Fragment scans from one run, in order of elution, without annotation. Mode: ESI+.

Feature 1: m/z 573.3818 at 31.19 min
Ion m/z | 202.1394 | 203.1790 | 419.4974 | 459.6778 | 461.4652 | 512.9042 | 513.6720 | 514.6537 | 515.5823 | 516.5430 | 517.4640 | 527.5610 | 528.7780 | 554.5939 | 555.6333 | 556.6335 | 558.6638 | 564.2709
I | 0.13 | 0.11 | 0.12 | 0.06 | 1.00 | 0.08 | 0.10 | 0.06 | 0.13 | 0.10 | 0.23 | 0.09 | 0.10 | 0.26 | 0.75 | 0.13 | 0.06 | 0.07

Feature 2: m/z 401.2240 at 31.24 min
Ion m/z | 345.2865 | 346.2714 | 355.3553 | 356.3664 | 383.4381
I | 1.00 | 0.05 | 0.05 | 0.05 | 0.39

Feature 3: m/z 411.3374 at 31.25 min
Ion m/z | 155.1254 | 156.1115 | 217.1156 | 271.3357 | 287.2322 | 299.2854 | 309.3831 | 337.4003 | 341.4149 | 351.2884 | 354.3885 | 355.3996 | 369.3956 | 379.4507
I | 0.13 | 0.07 | 0.05 | 0.05 | 0.06 | 0.09 | 0.05 | 0.06 | 0.06 | 0.09 | 0.11 | 1.00 | 0.06 | 0.08

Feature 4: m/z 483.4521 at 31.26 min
Ion m/z | 140.1458 | 213.1896 | 255.2256 | 423.5200 | 425.3959 | 427.4084 | 438.5177 | 464.4674 | 465.5170 | 466.5447 | 467.5652 | 475.0479
I | 0.30 | 0.25 | 0.09 | 0.06 | 0.06 | 0.35 | 0.24 | 0.10 | 0.46 | 1.00 | 0.04 | 0.72

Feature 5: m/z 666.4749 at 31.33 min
Ion m/z | 138.1649 | 210.2226 | 210.9131 | 610.6388 | 648.7723
I | 0.15 | 1.00 | 0.11 | 0.05 | 0.08

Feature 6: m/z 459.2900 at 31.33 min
Ion m/z | 347.1407 | 385.1919 | 402.2270 | 403.1968 | 403.2366 | 441.2553
I | 0.40 | 0.13 | 0.38 | 1.00 | 0.98 | 0.61

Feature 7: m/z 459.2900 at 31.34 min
Ion m/z | 401.4336 | 402.4611 | 403.4221 | 441.4973
I | 0.12 | 0.73 | 1.00 | 0.14

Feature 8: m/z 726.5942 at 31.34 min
Ion m/z | 270.3154 | 401.2237 | 457.2865
I | 1.00 | 0.76 | 0.29

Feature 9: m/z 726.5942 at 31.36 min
Ion m/z | 401.4366 | 457.4175 | 458.1255
I | 0.16 | 1.00 | 0.08

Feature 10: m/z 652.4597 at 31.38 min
Ion m/z | 195.1964 | 196.2207 | 196.9244 | 547.5088 | 596.5814 | 634.6725 | 635.7157
I | 0.15 | 1.00 | 0.11 | 0.05 | 0.14 | 0.05 | 0.07

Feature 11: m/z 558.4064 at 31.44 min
Ion m/z | 457.4332 | 458.4618 | 459.4630 | 495.5769 | 497.4853 | 498.5288 | 500.5821 | 501.5383 | 502.5084 | 512.1950 | 513.5645 | 515.5498 | 523.6326 | 526.6622 | 539.6162 | 540.6123 | 541.5656 | 550.0463
I | 0.49 | 0.37 | 0.29 | 0.08 | 0.68 | 0.06 | 0.12 | 0.13 | 0.23 | 0.07 | 0.18 | 0.61 | 0.06 | 0.07 | 0.11 | 1.00 | 0.41 | 0.07

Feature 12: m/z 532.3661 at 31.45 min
Ion m/z | 420.4698 | 447.5321 | 457.4713 | 458.5085 | 459.3943 | 469.5078 | 471.4916 | 475.5335 | 476.5563 | 486.5785 | 487.5763 | 489.5321 | 496.6743 | 497.5262 | 500.6029 | 513.6138 | 514.5830 | 515.5853
I | 0.11 | 0.12 | 0.65 | 0.16 | 0.10 | 0.16 | 0.23 | 0.14 | 0.24 | 0.08 | 0.56 | 0.23 | 0.15 | 0.13 | 0.11 | 0.49 | 1.00 | 0.41

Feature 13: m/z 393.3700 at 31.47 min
Ion m/z | 109.1038 | 151.1987 | 169.1982 | 281.3453 | 337.3570 | 376.3952
I | 0.06 | 0.07 | 0.10 | 1.00 | 0.09 | 0.78

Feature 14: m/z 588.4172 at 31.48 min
Ion m/z | 132.0987 | 525.6461 | 528.2701 | 530.6517 | 532.6121 | 543.7380 | 569.7576 | 570.6226 | 571.5867
I | 0.30 | 0.06 | 0.09 | 0.11 | 0.06 | 0.06 | 0.14 | 1.00 | 0.16

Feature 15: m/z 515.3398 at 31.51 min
Ion m/z | 403.2029 | 441.2552 | 459.2650
I | 0.21 | 0.32 | 1.00

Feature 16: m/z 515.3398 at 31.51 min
Ion m/z | 441.4474 | 459.4384 | 497.5488
I | 0.18 | 1.00 | 0.12

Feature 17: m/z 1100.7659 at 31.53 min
Ion m/z | 227.2282 | 271.2423 | 359.4084 | 531.4709 | 857.8002 | 1083.9679
I | 1.00 | 0.06 | 0.11 | 0.06 | 0.05 | 0.37

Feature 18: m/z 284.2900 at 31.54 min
Ion m/z | 116.0783 | 137.9038 | 141.9215 | 154.0308 | 162.1907 | 166.2140 | 168.2162 | 172.1756 | 187.1877 | 197.2151 | 211.1898 | 223.1135 | 225.2738 | 226.2120 | 228.2862 | 255.2843 | 256.3110 | 265.2128
I | 0.17 | 0.26 | 0.37 | 0.30 | 0.15 | 0.92 | 0.19 | 0.32 | 0.34 | 0.18 | 0.20 | 0.23 | 1.00 | 0.34 | 0.59 | 0.38 | 0.15 | 0.22

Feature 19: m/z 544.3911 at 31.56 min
Ion m/z | 182.8458 | 277.3295 | 401.2241 | 435.7528 | 457.2849 | 488.5741
I | 0.19 | 0.16 | 1.00 | 0.17 | 0.84 | 0.19

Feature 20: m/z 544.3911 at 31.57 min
Ion m/z | 168.9111 | 411.8770 | 421.4323 | 443.5242 | 446.3751 | 463.6750 | 468.8295 | 470.7115 | 484.4413 | 486.7783 | 491.7232 | 497.7726 | 498.6937 | 499.6109 | 508.0305 | 525.8070 | 526.6577 | 527.7073
I | 0.07 | 0.08 | 0.08 | 0.07 | 0.08 | 0.11 | 0.07 | 0.07 | 0.18 | 0.17 | 0.07 | 0.08 | 0.18 | 0.17 | 0.07 | 0.50 | 1.00 | 0.28

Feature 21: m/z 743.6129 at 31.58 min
Ion m/z | 322.3287 | 476.5072 | 477.5006 | 544.5717 | 545.5529 | 588.6382 | 589.6606 | 630.6775 | 631.6510
I | 0.05 | 0.41 | 0.09 | 0.09 | 0.06 | 0.15 | 0.06 | 0.30 | 1.00

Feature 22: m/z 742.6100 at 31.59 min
Ion m/z | 98.0965 | 140.1070 | 184.0732 | 286.3103 | 322.2350 | 388.2816 | 390.2979 | 460.3642 | 476.3580 | 477.3651 | 501.3657 | 527.4170 | 543.4134 | 544.4201 | 588.4833 | 630.4808 | 656.5441 | 742.6060
I | 0.04 | 0.03 | 0.06 | 0.04 | 0.12 | 0.03 | 0.04 | 0.04 | 0.31 | 0.04 | 0.05 | 0.03 | 0.03 | 0.29 | 0.12 | 0.61 | 0.04 | 1.00

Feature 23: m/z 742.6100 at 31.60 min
Ion m/z | 476.4937 | 477.5451 | 544.6079 | 588.6521 | 630.6763 | 656.7782
I | 0.11 | 0.07 | 0.26 | 0.05 | 1.00 | 0.07

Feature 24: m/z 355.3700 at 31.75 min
Ion m/z | 173.1745 | 175.2253 | 187.2338 | 213.2469 | 229.2758 | 233.2808 | 241.2536 | 243.1212 | 257.2793 | 267.0779 | 271.3315 | 272.2809 | 296.3686 | 297.3256 | 311.6684 | 314.3419 | 325.1115 | 338.4095
I | 0.13 | 0.40 | 0.16 | 0.10 | 0.99 | 0.24 | 0.12 | 0.34 | 0.18 | 0.57 | 0.36 | 0.14 | 0.76 | 0.20 | 0.17 | 0.10 | 0.17 | 1.00

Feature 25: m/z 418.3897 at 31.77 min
Ion m/z | 113.1380 | 131.1195 | 362.3525
I | 0.25 | 1.00 | 0.31

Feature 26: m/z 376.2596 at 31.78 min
Ion m/z | 293.3075 | 302.3593 | 313.3189 | 316.3763 | 341.3848 | 359.2368
I | 1.00 | 0.56 | 0.19 | 0.20 | 0.22 | 0.96

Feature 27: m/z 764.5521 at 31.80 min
Ion m/z | 199.2194 | 199.9184 | 227.2525 | 228.0761 | 487.5642 | 579.6235 | 623.7384 | 746.9185 | 747.8301
I | 0.66 | 0.06 | 1.00 | 0.05 | 0.05 | 0.11 | 0.06 | 0.23 | 0.87

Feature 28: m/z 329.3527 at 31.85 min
Ion m/z | 94.9856 | 135.0612 | 161.1819 | 177.2074 | 186.0395 | 189.2066 | 189.9646 | 196.1047 | 219.1344 | 251.1404 | 253.2262 | 255.7904 | 259.3278 | 272.3173 | 301.6728 | 313.1195
I | 0.15 | 0.47 | 0.16 | 0.26 | 0.11 | 0.63 | 0.11 | 0.10 | 0.40 | 0.65 | 1.00 | 0.15 | 0.28 | 0.37 | 0.26 | 0.24

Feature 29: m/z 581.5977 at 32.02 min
Ion m/z | 285.1251 | 299.0596 | 525.5479 | 563.7007
I | 0.14 | 1.00 | 0.04 | 0.11

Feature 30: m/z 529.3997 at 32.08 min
Ion m/z | 349.4241 | 375.3723 | 389.3820 | 407.3612 | 450.9591 | 457.4440 | 466.5552 | 469.4522 | 471.5660 | 473.4037 | 483.5675 | 485.5666 | 493.6881 | 494.5994 | 497.5796 | 510.5823 | 511.5617 | 512.6000
I | 0.05 | 0.04 | 0.04 | 0.07 | 0.04 | 0.04 | 0.08 | 0.07 | 0.13 | 0.88 | 0.07 | 0.05 | 0.07 | 0.05 | 0.05 | 0.19 | 1.00 | 0.24

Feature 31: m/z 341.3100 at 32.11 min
Ion m/z | 111.1407 | 113.1462 | 123.1565 | 125.0789 | 137.9277 | 155.1486 | 214.9324 | 286.3035 | 314.3193
I | 1.00 | 0.06 | 0.90 | 0.13 | 0.06 | 0.09 | 0.08 | 0.31 | 0.10

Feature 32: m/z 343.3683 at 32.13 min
Ion m/z | 187.2119 | 201.1353 | 205.2050 | 217.2087 | 219.2541 | 243.2348 | 299.3722 | 300.2399 | 309.2660 | 326.3433 | 327.2682
I | 0.14 | 0.19 | 0.06 | 0.10 | 0.11 | 1.00 | 1.00 | 0.05 | 0.05 | 0.35 | 0.43

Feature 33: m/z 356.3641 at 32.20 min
Ion m/z | 231.2720 | 297.3121 | 301.2989 | 339.4146 | 340.3326
I | 1.00 | 0.05 | 0.05 | 0.47 | 0.13

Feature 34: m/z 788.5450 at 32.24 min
Ion m/z | 184.0634 | 460.3405 | 603.6873 | 674.5706 | 675.7410 | 676.7336 | 754.7323 | 770.0665 | 770.7329 | 771.6931
I | 0.18 | 0.06 | 1.00 | 0.05 | 0.09 | 0.05 | 0.13 | 0.05 | 0.52 | 0.07

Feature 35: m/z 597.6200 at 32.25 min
Ion m/z | 339.4099 | 481.5790 | 483.1811 | 516.6237 | 521.6556 | 523.5055 | 534.7194 | 537.5724 | 539.6283 | 540.8527 | 541.5878 | 552.6130 | 554.3888 | 561.5536 | 562.7549 | 565.5858 | 579.5967 | 580.6065
I | 0.17 | 0.09 | 0.09 | 0.12 | 0.12 | 0.26 | 0.26 | 0.55 | 0.34 | 0.08 | 0.23 | 0.21 | 0.08 | 0.14 | 0.08 | 0.13 | 1.00 | 0.52

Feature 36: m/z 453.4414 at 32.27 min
Ion m/z | 157.2038 | 169.1760 | 187.2306 | 197.2224 | 205.1686 | 233.2350 | 270.8947 | 295.3676 | 327.3857 | 341.4192 | 369.4280 | 381.3089 | 394.4686 | 395.4615 | 397.4666 | 407.6571 | 409.4450 | 434.8191
I | 0.32 | 0.10 | 0.16 | 0.10 | 0.25 | 0.36 | 0.10 | 0.22 | 0.18 | 0.18 | 0.11 | 0.13 | 0.15 | 0.24 | 1.00 | 0.33 | 0.17 | 0.64

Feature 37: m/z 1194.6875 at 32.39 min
Ion m/z | 309.3470 | 538.4034 | 715.4783 | 877.7780 | 912.0281 | 961.7289 | 975.0505 | 976.9611 | 1079.5446 | 1082.3384 | 1083.1229 | 1093.9866 | 1105.2921 | 1108.2184 | 1109.7819 | 1135.1958 | 1158.9216 | 1160.4283
I | 0.23 | 0.26 | 0.27 | 0.36 | 0.45 | 0.27 | 0.38 | 0.35 | 0.33 | 0.29 | 0.25 | 0.53 | 0.36 | 0.68 | 1.00 | 0.23 | 0.64 | 0.21

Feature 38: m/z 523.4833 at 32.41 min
Ion m/z | 463.4896 | 465.5437 | 467.5619 | 476.6547 | 487.5874 | 505.4682 | 506.5586
I | 0.12 | 0.32 | 0.08 | 0.05 | 0.10 | 0.71 | 1.00

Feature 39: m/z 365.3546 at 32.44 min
Ion m/z | 123.1241 | 137.1509 | 177.2254 | 191.2378 | 207.2466 | 223.2735 | 253.2691 | 291.3642 | 337.3126 | 348.4181
I | 1.00 | 0.60 | 0.31 | 0.28 | 0.67 | 0.27 | 0.48 | 0.53 | 0.60 | 0.57

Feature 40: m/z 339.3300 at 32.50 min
Ion m/z | 97.1234 | 127.1340 | 139.0974 | 141.1694 | 149.1806 | 151.1998 | 153.1980 | 163.2128 | 223.1650 | 293.3327 | 322.1751
I | 0.52 | 0.19 | 0.16 | 0.25 | 0.27 | 0.36 | 0.23 | 0.18 | 0.23 | 0.32 | 1.00

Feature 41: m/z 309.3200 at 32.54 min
Ion m/z | 95.1127 | 113.1207 | 125.1499 | 127.1653 | 137.1481 | 151.1949 | 169.1751 | 179.2271 | 182.1107 | 193.9841 | 239.2736 | 240.2332 | 263.2942 | 281.2634
I | 0.54 | 0.11 | 0.35 | 0.06 | 0.37 | 0.60 | 0.09 | 0.17 | 0.04 | 0.06 | 1.00 | 0.04 | 0.17 | 0.04

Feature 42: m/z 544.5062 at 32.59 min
Ion m/z | 140.1657 | 405.4709 | 432.5075 | 488.4234 | 526.6015
I | 0.04 | 0.45 | 1.00 | 0.07 | 0.10

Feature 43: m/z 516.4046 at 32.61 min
Ion m/z | 310.3181 | 345.3249 | 389.4301 | 404.4186 | 417.3381 | 453.4065 | 455.7152 | 459.5044 | 460.4154 | 470.5300 | 471.4837 | 480.6707 | 498.5701 | 499.5060
I | 0.04 | 0.05 | 0.23 | 0.40 | 0.05 | 0.06 | 0.04 | 0.18 | 0.42 | 0.07 | 1.00 | 0.10 | 0.72 | 0.22

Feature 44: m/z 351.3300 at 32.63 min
Ion m/z | 97.1182 | 109.1428 | 123.1082 | 125.1355 | 137.1074 | 183.1773 | 189.1805 | 197.1986 | 207.2459 | 225.2202 | 239.2476 | 253.2863 | 275.3235 | 277.3411 | 281.3286 | 295.3115 | 319.3712 | 332.7914
I | 0.39 | 0.57 | 0.78 | 0.48 | 0.60 | 0.44 | 0.36 | 0.32 | 0.60 | 0.31 | 0.61 | 0.44 | 0.92 | 0.28 | 0.31 | 1.00 | 0.37 | 0.30

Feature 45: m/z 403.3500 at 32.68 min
Ion m/z | 149.1266 | 160.1896 | 163.1887 | 175.1950 | 176.1632 | 177.1654 | 186.2199 | 189.2341 | 190.2070 | 191.2257 | 202.2299 | 230.2906 | 248.2636 | 249.2998 | 273.3352 | 275.3364 | 335.4064 | 383.7697
I | 0.25 | 0.34 | 0.27 | 0.45 | 0.50 | 0.28 | 0.23 | 0.24 | 0.21 | 0.21 | 0.26 | 0.46 | 0.33 | 0.21 | 0.27 | 0.23 | 1.00 | 0.53

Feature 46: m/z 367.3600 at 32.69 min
Ion m/z | 123.1418 | 165.1970 | 255.3015 | 297.3513 | 311.3743 | 349.3956
I | 0.05 | 0.04 | 0.08 | 0.07 | 0.10 | 1.00

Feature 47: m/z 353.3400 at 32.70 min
Ion m/z | 95.1298 | 97.0896 | 111.0809 | 123.1271 | 149.1522 | 151.1973 | 297.2638 | 335.4043
I | 0.06 | 0.05 | 0.11 | 0.09 | 0.09 | 0.09 | 0.22 | 1.00

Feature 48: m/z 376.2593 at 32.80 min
Ion m/z | 123.1122 | 293.3272 | 302.3575 | 318.1984 | 319.3880 | 359.4207
I | 0.22 | 0.97 | 0.63 | 0.27 | 0.33 | 1.00

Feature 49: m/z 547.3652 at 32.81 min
Ion m/z | 97.1006 | 109.1015 | 123.0793 | 123.1170 | 129.9208 | 140.1437 | 141.1471 | 201.9043 | 207.2249 | 228.8998 | 260.7555 | 339.8700 | 363.3375 | 377.3567 | 407.3805 | 454.7998 | 491.8803
I | 0.38 | 0.38 | 0.40 | 0.72 | 0.25 | 0.63 | 0.37 | 0.29 | 0.25 | 0.30 | 0.32 | 0.32 | 1.00 | 0.72 | 0.38 | 0.32 | 0.27

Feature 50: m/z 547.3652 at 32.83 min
Ion m/z | 363.3383 | 377.4587 | 406.4800 | 417.2738 | 434.4500 | 473.5584 | 485.9508 | 488.5145 | 489.5246 | 490.4710 | 491.5172 | 502.5884 | 511.5766 | 514.6164 | 515.5946 | 528.6624 | 529.5729 | 530.5369
I | 0.19 | 0.11 | 0.11 | 0.06 | 0.16 | 0.09 | 0.09 | 0.07 | 0.27 | 0.14 | 0.31 | 0.11 | 0.15 | 0.17 | 0.24 | 0.34 | 1.00 | 0.27

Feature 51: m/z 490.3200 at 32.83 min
Ion m/z | 321.1254 | 322.1288 | 377.1878 | 378.1907 | 433.2493 | 434.2536 | 490.3145
I | 0.06 | 0.08 | 0.38 | 1.00 | 0.09 | 0.57 | 0.09

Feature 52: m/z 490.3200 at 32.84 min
Ion m/z | 378.3135 | 433.3932 | 434.3761 | 435.0427 | 473.4898
I | 0.07 | 0.23 | 1.00 | 0.05 | 0.19

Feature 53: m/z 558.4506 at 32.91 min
Ion m/z | 427.4081 | 474.7206 | 476.7427 | 477.7308 | 498.5583 | 500.5388 | 501.6560 | 502.5219 | 512.6755 | 513.5770 | 514.6644 | 522.6150 | 523.5928 | 524.7709 | 526.6586 | 539.7891 | 540.6544 | 541.5555
I | 0.06 | 0.05 | 0.06 | 0.07 | 0.09 | 0.22 | 0.16 | 0.25 | 0.07 | 0.25 | 0.08 | 0.10 | 0.12 | 0.06 | 0.10 | 0.23 | 1.00 | 0.60

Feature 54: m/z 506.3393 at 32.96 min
Ion m/z | 394.4625 | 425.1526 | 432.4952 | 433.4577 | 443.5241 | 444.6900 | 445.6501 | 449.7255 | 461.5570 | 464.4896 | 471.5297 | 474.6560 | 487.6863 | 488.5493 | 489.5222 | 497.6851
I | 0.13 | 0.04 | 0.08 | 0.08 | 0.06 | 0.06 | 0.05 | 0.04 | 0.14 | 0.07 | 0.13 | 0.06 | 0.12 | 1.00 | 0.36 | 0.04

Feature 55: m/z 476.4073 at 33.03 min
Ion m/z | 308.3674 | 322.3895 | 337.6523 | 363.8353 | 377.8120 | 420.4546 | 421.2321 | 431.5291 | 434.8165 | 440.7201 | 441.5069 | 457.6635 | 458.6714 | 459.5385 | 461.6866
I | 0.05 | 0.05 | 0.05 | 0.17 | 0.05 | 0.33 | 0.07 | 0.11 | 0.05 | 0.05 | 0.08 | 0.50 | 1.00 | 0.74 | 0.05

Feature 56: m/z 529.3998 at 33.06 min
Ion m/z | 417.4185 | 473.4275 | 510.7220 | 511.5722
I | 0.06 | 1.00 | 0.14 | 0.27

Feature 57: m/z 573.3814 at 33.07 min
Ion m/z | 409.4447 | 410.6529 | 471.7590 | 476.5800 | 485.7090 | 513.6046 | 514.4940 | 515.6079 | 516.6269 | 517.6185 | 525.5558 | 527.7130 | 529.7638 | 537.6226 | 541.5757 | 554.7256 | 555.6719 | 556.5957
I | 0.07 | 0.05 | 0.07 | 0.05 | 0.07 | 0.15 | 0.07 | 0.37 | 0.21 | 0.18 | 0.05 | 0.11 | 0.05 | 0.13 | 0.09 | 0.47 | 1.00 | 0.20

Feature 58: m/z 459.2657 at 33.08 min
Ion m/z | 403.2971 | 441.4581
I | 1.00 | 0.07

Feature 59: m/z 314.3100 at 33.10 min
Ion m/z | 106.0396 | 122.9233 | 128.1727 | 141.1159 | 152.1322 | 227.0536 | 257.3233 | 267.2610 | 273.8270 | 279.3435 | 298.3049 | 300.0536
I | 0.08 | 0.07 | 0.13 | 0.12 | 0.17 | 0.07 | 0.20 | 0.13 | 0.08 | 1.00 | 0.60 | 0.08

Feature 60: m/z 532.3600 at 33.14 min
Ion m/z | 419.4227 | 420.5139 | 473.5209 | 474.5531 | 475.4245 | 476.4477 | 485.6529 | 487.5570 | 488.7536 | 489.5901 | 496.7301 | 498.5494 | 500.5621 | 502.6803 | 504.5912 | 513.9479 | 514.6036 | 515.5274
I | 0.05 | 0.11 | 0.10 | 0.10 | 0.11 | 0.70 | 0.07 | 0.19 | 0.08 | 0.10 | 0.06 | 0.05 | 0.08 | 0.06 | 0.08 | 0.26 | 1.00 | 0.32

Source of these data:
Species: Homo sapiens
Mass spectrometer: LTQ Orbitrap Velos
Study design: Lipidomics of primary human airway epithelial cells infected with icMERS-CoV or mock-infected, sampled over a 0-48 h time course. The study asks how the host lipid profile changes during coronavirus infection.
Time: 24 h
Method: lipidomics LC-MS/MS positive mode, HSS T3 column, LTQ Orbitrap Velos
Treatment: icMERS-CoV infection
Material: primary human airway epithelial cells
Data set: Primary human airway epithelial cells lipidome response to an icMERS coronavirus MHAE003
